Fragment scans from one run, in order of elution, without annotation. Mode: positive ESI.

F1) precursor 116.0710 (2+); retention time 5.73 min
strong (>30%): 70.0660 116.0710
medium (5-30%): 55.0187 98.0607
weak (<5%): 55.0550 56.0504 56.9407 57.8986 69.0342 77.9368 78.2813 78.2990 78.3234 78.4580 86.3559 89.1265 89.5708

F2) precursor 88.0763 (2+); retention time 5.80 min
strong (>30%): 70.0659 88.0763
medium (5-30%): 53.0395 71.0499
weak (<5%): 81.8519

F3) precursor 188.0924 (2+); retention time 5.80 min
strong (>30%): 84.0451 170.0812 188.0920
medium (5-30%): 56.0505 96.0818 111.0447 126.0555 128.0714 129.0550 142.0865
weak (<5%): 68.0502 74.6492 77.9312 77.9395 83.0500 85.1795 124.0763 146.0598

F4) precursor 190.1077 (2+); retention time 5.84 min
strong (>30%): 72.0816 73.0849 87.1003 144.1020
medium (5-30%): 55.0550 56.0587 60.0454 67.0550 84.0815 85.0654 86.0971 102.0919 148.0966 172.0975 190.1077
weak (<5%): 57.0709 119.0904 162.0551

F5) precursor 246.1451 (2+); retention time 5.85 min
strong (>30%): 70.0659 159.0765 200.1283 228.1232 229.1184
medium (5-30%): 59.0376 71.0500 86.0971 87.0322 113.0712 114.0553 115.0870 131.0581 182.1179 211.1085 218.1387
weak (<5%): 88.0762 164.1072

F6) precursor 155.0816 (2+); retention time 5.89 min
strong (>30%): 95.0609 137.0710 155.0816
medium (5-30%): 68.0502 109.0764
weak (<5%): 54.0348 67.0551 127.0757

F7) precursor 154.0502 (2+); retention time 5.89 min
strong (>30%): 154.0500
medium (5-30%): 108.0448 113.0349 126.0551 136.0395
weak (<5%): 53.0396 67.0427 70.0296 77.8050 80.0501 84.9390 95.0611 96.0085 96.0451 96.2274 110.0605 136.0759 140.0343

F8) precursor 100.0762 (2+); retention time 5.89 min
strong (>30%): 100.0762
medium (5-30%): 55.0187 56.0503
weak (<5%): 55.0550 58.9333 72.0816 77.6302 77.7365 77.9366 81.1931 81.2016 81.2273 82.0658 83.0861 84.8915 84.9625 88.8858 107.8731

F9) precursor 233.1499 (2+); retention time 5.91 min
strong (>30%): 74.0608 86.0971 132.1021 187.1442 233.1495
medium (5-30%): 56.0503 215.1385
weak (<5%): 57.0344 69.0709 72.0818 75.7277 79.0502 79.0560 86.4075 94.8447 101.0712 107.8807 212.9569

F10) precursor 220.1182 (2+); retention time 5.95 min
strong (>30%): 90.0556 184.0968 202.1076 220.1179
medium (5-30%): 60.0452 67.0550 72.0452 72.0816 73.0848 86.0970 87.1003 98.0242 103.0761 116.0344 124.0760 133.1055 174.1123 174.1316

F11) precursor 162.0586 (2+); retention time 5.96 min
strong (>30%): 74.0067 116.0532 162.0583
medium (5-30%): 70.0659 120.0117 145.0320
weak (<5%): 73.0114 74.0608 74.2643 77.5255 81.0123 84.7338 84.8187 88.0401 99.0263 107.8811 120.0657 131.9610

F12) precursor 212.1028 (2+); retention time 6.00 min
strong (>30%): 58.0660 72.0815 90.0919 96.0686 109.0764 123.0112 124.0869 168.1126 170.0920
medium (5-30%): 59.0499 68.0501 83.0607 88.0761 95.0608 124.0767 153.0655 166.0972 184.0964

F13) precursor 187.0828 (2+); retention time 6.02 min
strong (>30%): 115.0506 144.0769
medium (5-30%): 99.0558 170.0563
weak (<5%): 56.0503 187.0824

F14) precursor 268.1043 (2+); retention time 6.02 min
strong (>30%): 136.0619
medium (5-30%): 268.1016
weak (<5%): 119.0354 137.0461 251.0993

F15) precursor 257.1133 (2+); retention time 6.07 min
strong (>30%): 257.1132
medium (5-30%): 80.0502 82.0658 108.0448 125.0712 240.0866
weak (<5%): 53.0395 55.0188 69.0343 81.0581 96.0451 109.0526 121.0287 149.0234 197.0926 222.0762

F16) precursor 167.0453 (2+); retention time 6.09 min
strong (>30%): 140.0343 167.0444
medium (5-30%): 78.0345 94.0293 104.0136 110.0353
weak (<5%): 55.0299 56.0502 57.0343 66.0345 121.0397 122.0240

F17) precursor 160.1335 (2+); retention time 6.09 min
strong (>30%): 100.0762 160.1333
medium (5-30%): 58.0661 60.0817 114.0916
weak (<5%): 55.0552 56.0504 59.0501 59.0740 82.0656 101.0603 142.0859

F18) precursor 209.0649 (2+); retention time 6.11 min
strong (>30%): 209.0648
medium (5-30%): 78.2911 78.2959 78.3602 81.8086 81.8826 81.8880 85.5693 89.5890 89.6311 103.6355 107.8703 114.0917 129.0549 159.0537
weak (<5%): 69.0343 81.7998 85.5544

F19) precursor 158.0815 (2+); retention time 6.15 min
strong (>30%): 70.0659 112.0761 158.0814
medium (5-30%): 97.0654 98.0605 116.0711 140.0704
weak (<5%): 74.9030 77.9389 78.2283 78.2962 78.3148 78.3436 81.6769 81.8647 85.4919 93.9494 121.7786

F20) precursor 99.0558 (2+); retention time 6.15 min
strong (>30%): 81.0454
medium (5-30%): 99.0556
weak (<5%): 54.0348 71.0499 75.2316 78.4816 81.9017 81.9291 85.6662 85.7616

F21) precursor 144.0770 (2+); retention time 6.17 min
strong (>30%): 115.0506
medium (5-30%): 70.0660 98.0607 144.0777
weak (<5%): 54.1232 64.8058 74.9285 78.1900 78.2153 78.2467 78.4181 78.4791 81.9405 82.0179 85.7109 89.8606 107.8734 114.5110

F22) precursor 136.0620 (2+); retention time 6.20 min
strong (>30%): 136.0620
medium (5-30%): 119.0356
weak (<5%): 92.0248 94.0406

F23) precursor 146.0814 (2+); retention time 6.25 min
strong (>30%): 100.0762 146.0814
medium (5-30%): 72.0817 78.2468 82.0659 85.5453 85.6209 93.9715 100.1128 107.8745 128.0706 153.8587
weak (<5%): 78.2698 81.8814 81.9034 89.5666 89.6533 121.7782

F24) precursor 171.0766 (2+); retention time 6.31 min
strong (>30%): 125.0711 171.0764
medium (5-30%): 95.0609 96.0688 97.0764
weak (<5%): 55.0550 58.0660 72.0452 72.0815 77.9388 78.9488 81.0456 84.0452 89.0715 108.0813 125.1075 143.1178 154.9877

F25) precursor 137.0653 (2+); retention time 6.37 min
strong (>30%): 137.0662
medium (5-30%): 110.0352 120.0394
weak (<5%): 55.0300 58.9367 75.4017 75.4382 78.6744 78.7147 78.7542 82.2464 83.0247 86.0769 86.3625 94.0410 95.0443 119.0361 121.7842

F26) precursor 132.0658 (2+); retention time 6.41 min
strong (>30%): 86.0971 90.0555
medium (5-30%): 75.6642 75.7435 78.9574 78.9620 78.9894 78.9948 79.0743 82.5750 82.6020 86.0603 86.3390 86.4300 90.4988 114.0916 121.7754 132.0668

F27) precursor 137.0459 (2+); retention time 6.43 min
strong (>30%): 137.0463
medium (5-30%): 110.0353
weak (<5%): 55.0299 83.0246 93.0091 94.0404 119.0359 120.0199 120.0395

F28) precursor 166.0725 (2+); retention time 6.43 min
strong (>30%): 166.0724
medium (5-30%): 124.0507 149.0459
weak (<5%): 67.0298 69.0456 81.8395 94.0406 107.0243 120.0809 121.0516 124.0399 142.0613

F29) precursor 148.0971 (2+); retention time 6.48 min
strong (>30%): 67.0551 85.0656 113.0601 130.0867 131.0705
medium (5-30%): 54.1237 78.2258 78.3068 78.3967 78.4683 81.8277 81.9182 85.7437 86.3566 94.0741 121.0815 131.5062 153.3894

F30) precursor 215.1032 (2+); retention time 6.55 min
strong (>30%): 70.0659 72.0816 116.0709
medium (5-30%): 179.0819 197.0922 215.1036
weak (<5%): 55.0552 107.0609 133.0761 137.0708 161.0710 169.1335

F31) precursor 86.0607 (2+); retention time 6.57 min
strong (>30%): 86.0607
medium (5-30%): 69.0344
weak (<5%): 54.1256 56.5655 58.9346 60.6697 64.4144 68.6360 69.1610 70.6948 74.5839 77.9412 78.2961 78.3610 78.4865 78.5019 94.1289 96.2236

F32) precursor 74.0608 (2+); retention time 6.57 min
strong (>30%): 56.0503 57.0343 74.0608
weak (<5%): 77.5479 77.5572 77.6558 77.6853 77.9366 81.0332 84.7841 84.9118 86.3561 88.3036 88.7367 88.7754 88.8493 88.8685 93.1951

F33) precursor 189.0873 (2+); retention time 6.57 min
strong (>30%): 72.0816 86.0971 118.0866 130.0500 132.1021 143.1180 147.0764
medium (5-30%): 55.0551 59.0612 83.0609 84.0450 88.0400 101.0714 129.0658 143.0820
weak (<5%): 112.0396 171.0765 189.0893

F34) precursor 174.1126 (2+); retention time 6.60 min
strong (>30%): 87.0447 156.1019 174.1125
medium (5-30%): 70.0659 86.0606 88.0763 110.0970 114.0550 128.0707 138.0912 156.0114 156.0655
weak (<5%): 54.1259 68.0501 69.0341 81.4517 81.4856 132.0662

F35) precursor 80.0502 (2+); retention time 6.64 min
strong (>30%): 80.0502
weak (<5%): 53.0395

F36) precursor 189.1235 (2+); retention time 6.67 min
strong (>30%): 86.0971 129.0661 130.0502 132.1021 143.1180 147.0766
medium (5-30%): 59.0612 72.0815 75.0564 83.0611 84.0449 88.0400 101.0715 118.0866 143.0819 171.0758 189.1232
weak (<5%): 60.0454

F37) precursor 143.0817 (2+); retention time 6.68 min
strong (>30%): 81.0454 95.0609 125.0711 143.0816
weak (<5%): 54.0349 56.7842 64.4140 68.0505 77.8036 77.8569 77.9404 81.3569 81.5767 82.0533 83.0612 89.1039 132.1380 132.1483

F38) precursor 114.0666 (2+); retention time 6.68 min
strong (>30%): 114.0665
medium (5-30%): 68.0503 72.0452 86.0719 96.0812
weak (<5%): 55.0187 60.0453 66.3058 69.0706 72.0818 75.0066 75.0160 75.0209 78.3130 79.0550 81.8325 89.6451 97.0651

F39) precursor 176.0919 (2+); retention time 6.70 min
strong (>30%): 72.0815 73.0849 112.0760 130.0864 158.0812 176.0919
medium (5-30%): 55.0552 56.0504 70.0659 84.0451 84.0816 86.0606 102.0558 129.1048 130.0502 130.0653 130.1229
weak (<5%): 84.8193

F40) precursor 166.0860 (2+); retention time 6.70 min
strong (>30%): 120.0810 124.0507 149.0459
medium (5-30%): 69.0454 79.0298 94.0404 96.0562 103.0547 107.0244 142.0612
weak (<5%): 55.0299 67.0300 121.0513

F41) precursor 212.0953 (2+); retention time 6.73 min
strong (>30%): 212.0951
medium (5-30%): 58.0660
weak (<5%): 59.0500 70.0658 72.0816 88.0763 90.0921 110.0718 123.0113 156.0768 166.0974 168.0688 171.0764

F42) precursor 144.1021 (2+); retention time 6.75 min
strong (>30%): 98.0969 144.1023
medium (5-30%): 55.0553 56.0503 81.0707 98.0605 126.0749
weak (<5%): 55.0189 70.0660 74.0247 78.4261 81.0456 81.8782 81.9504 82.0489 84.0452 96.0647 102.0555

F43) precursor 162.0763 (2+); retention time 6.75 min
strong (>30%): 84.0451 102.0554 116.0710 120.0660 144.0655 162.0760
medium (5-30%): 56.0505 74.0608
weak (<5%): 60.0453 72.0453 84.9613 85.0293 85.1883 89.0541 98.0604 103.0394 106.0503 132.1336

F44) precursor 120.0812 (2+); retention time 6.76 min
strong (>30%): 103.0547 120.0810
medium (5-30%): 93.0705
weak (<5%): 53.0394 72.0774 74.0606 77.0392 78.3011 78.4608 81.8471 81.9037 85.5653 91.0550 95.0494 105.0452 107.8835 121.7886 131.5613

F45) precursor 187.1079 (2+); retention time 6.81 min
strong (>30%): 70.0659 116.0709 187.1072
medium (5-30%): 113.0239
weak (<5%): 57.0344 70.6986 72.0459 75.1009 78.4582 81.9305 85.7288 86.0610 95.0608 115.0505 153.5392 153.5524 169.0615 181.4049

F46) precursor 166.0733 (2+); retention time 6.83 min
strong (>30%): 120.0811
medium (5-30%): 103.0547 166.0724
weak (<5%): 79.0549 91.0547 93.0705 107.0496 131.0492 149.0459 149.0599

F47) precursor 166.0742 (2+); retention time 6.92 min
strong (>30%): 120.0811
medium (5-30%): 103.0547
weak (<5%): 79.0550 91.0547 93.0704 107.0497 131.0494 149.0597 166.0723

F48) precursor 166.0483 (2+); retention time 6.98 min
strong (>30%): 120.0811
medium (5-30%): 103.0547
weak (<5%): 79.0550 91.0549 93.0705 107.0495 131.0493 149.0598

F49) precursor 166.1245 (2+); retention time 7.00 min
strong (>30%): 120.0811
medium (5-30%): 103.0547
weak (<5%): 79.0548 91.0548 93.0705 107.0494 131.0492 149.0597

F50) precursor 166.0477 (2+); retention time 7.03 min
strong (>30%): 120.0811
medium (5-30%): 103.0547
weak (<5%): 79.0549 91.0548 93.0706 107.0493 131.0493 149.0597

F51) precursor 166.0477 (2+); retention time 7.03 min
strong (>30%): 120.0812
medium (5-30%): 103.0548
weak (<5%): 79.0549 91.0549 93.0705 107.0495 131.0493 149.0599

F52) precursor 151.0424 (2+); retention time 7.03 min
strong (>30%): 69.0343 87.0447 133.0319
medium (5-30%): 105.0373
weak (<5%): 58.9342 72.1832 75.2365 75.2863 78.5408 78.5943 85.8994 89.8739 96.2202 98.8489 121.3692 131.8053 151.0423 153.7368

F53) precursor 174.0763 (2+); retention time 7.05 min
strong (>30%): 84.0451 128.0708 156.0655 174.0763
medium (5-30%): 68.0503 70.0659 82.0658 86.0609 110.0608 110.0970 114.0553 128.1071 156.1024
weak (<5%): 78.6007 82.1355 85.9137 86.3564 132.0659

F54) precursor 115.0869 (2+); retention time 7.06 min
strong (>30%): 70.0659
medium (5-30%): 97.0765 115.0870
weak (<5%): 78.3456

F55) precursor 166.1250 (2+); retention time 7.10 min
strong (>30%): 120.0811
medium (5-30%): 103.0547
weak (<5%): 79.0549 91.0549 93.0705 107.0496 131.0494 149.0597

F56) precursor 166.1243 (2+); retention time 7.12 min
strong (>30%): 120.0811
medium (5-30%): 103.0547
weak (<5%): 79.0548 91.0549 93.0704 107.0495 131.0494 149.0599

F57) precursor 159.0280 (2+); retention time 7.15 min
strong (>30%): 70.0659 159.0280
medium (5-30%): 72.0816 77.9537 78.0961 78.1253 81.6089 85.3644 87.0559 97.0651 107.8781 113.0791 141.0902
weak (<5%): 78.0674 78.1011 81.4567 81.6402 86.3650

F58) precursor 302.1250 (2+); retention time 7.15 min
strong (>30%): 120.0811 137.0460 166.0864
medium (5-30%): 103.0549 110.0354
weak (<5%): 70.0658 93.0698 94.0404 116.0710 119.0356 302.1219

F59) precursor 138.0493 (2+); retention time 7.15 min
strong (>30%): 138.0502
medium (5-30%): 111.0391 120.0397
weak (<5%): 55.0301 82.0408 83.0442 94.0408 95.0379 95.0443 107.8737 110.0357 111.0324 159.0589

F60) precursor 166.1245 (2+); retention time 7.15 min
strong (>30%): 120.0812
medium (5-30%): 103.0548
weak (<5%): 79.0550 91.0547 93.0704 107.0496 131.0494 149.0602

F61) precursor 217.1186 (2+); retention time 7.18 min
strong (>30%): 70.0660 74.0609 116.0710 217.1188
medium (5-30%): 56.0504 72.0815 73.0850 84.0815 109.0767 129.1049 154.1228 176.1140 199.1082
weak (<5%): 75.3026 78.6111 111.0816 132.3272 171.1495

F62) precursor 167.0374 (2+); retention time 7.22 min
strong (>30%): 121.0846
medium (5-30%): 57.0343 75.0448 103.0394 104.0580 120.0811
weak (<5%): 65.0063 79.0550 80.0582 92.0581 93.0553 93.0704 94.0737 103.0547 121.0322 132.0526 150.0645 167.0364

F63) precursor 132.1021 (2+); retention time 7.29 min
strong (>30%): 86.0971
medium (5-30%): 132.1017
weak (<5%): 75.5342 77.9429 78.6652 104.0581 107.8783

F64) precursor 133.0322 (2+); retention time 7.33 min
strong (>30%): 69.0343 87.1003 133.0319
medium (5-30%): 86.0972 105.0373
weak (<5%): 64.4124 71.8256 74.9210 77.0062 78.1851 78.2097 81.7204 81.8245 85.4793 85.6200 86.3582 89.4965 93.8040

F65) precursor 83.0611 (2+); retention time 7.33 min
strong (>30%): 83.0610
medium (5-30%): 69.2027 72.0696 72.0741 72.1178 75.1874 75.1916 78.4124 78.4219 78.4449 78.4789 78.4977 85.6876 85.7320 85.8132 94.1379 94.1627 96.2265

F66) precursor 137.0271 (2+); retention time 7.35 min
strong (>30%): 94.0406 110.0353 119.0355
medium (5-30%): 55.0188 55.0300 65.0063 67.0298 73.0292 82.0407 92.0250

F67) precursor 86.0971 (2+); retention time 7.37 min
strong (>30%): 86.0971
medium (5-30%): 58.0661 69.0710 72.4319 72.4361 72.5520 75.5467 75.6746 78.8660 79.0031 82.3661 96.2280
weak (<5%): 71.7791 72.4002 72.4601 75.7606 77.9453 79.0082

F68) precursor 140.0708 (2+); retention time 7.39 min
strong (>30%): 96.0450 140.0707
weak (<5%): 58.9371 68.0504 69.6934 75.6785 75.6949 79.0223 79.0506 79.0812 79.1164 79.1728 90.4080 96.2296 107.8815 109.9749 132.8204 154.9073

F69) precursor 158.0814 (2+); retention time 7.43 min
strong (>30%): 98.0606 112.0761 116.0709 158.0814
medium (5-30%): 55.0187 56.0503 68.0503 70.0659 71.0500
weak (<5%): 77.9405 81.9388 81.9756 84.0813 85.7454 88.0760 107.8781 112.1126 140.0708

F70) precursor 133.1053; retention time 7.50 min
strong (>30%): 87.1003
medium (5-30%): 86.0971 133.1057

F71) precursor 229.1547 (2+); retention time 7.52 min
strong (>30%): 229.1548
medium (5-30%): 70.0659 142.0864
weak (<5%): 58.0660 60.0818 68.0503 96.0810 114.0555 114.0920 170.0814 183.1130

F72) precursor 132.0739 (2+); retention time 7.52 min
strong (>30%): 86.0971

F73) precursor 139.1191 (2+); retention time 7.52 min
strong (>30%): 92.1109
medium (5-30%): 139.1196
weak (<5%): 73.0293 81.0454

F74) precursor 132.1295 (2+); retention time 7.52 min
strong (>30%): 86.0971

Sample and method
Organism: Homo sapiens
Instrument: Thermo Q Exactive HF hybrid Orbitrap
Material: feces
Clinical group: not peanut allergic (tolerant)
Time: infancy
Run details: allergic infant: Tolerant infant; chromatography: HILIC; SeQuant ZIC-pHILIC (150 x 2.1 mm,5um)
Data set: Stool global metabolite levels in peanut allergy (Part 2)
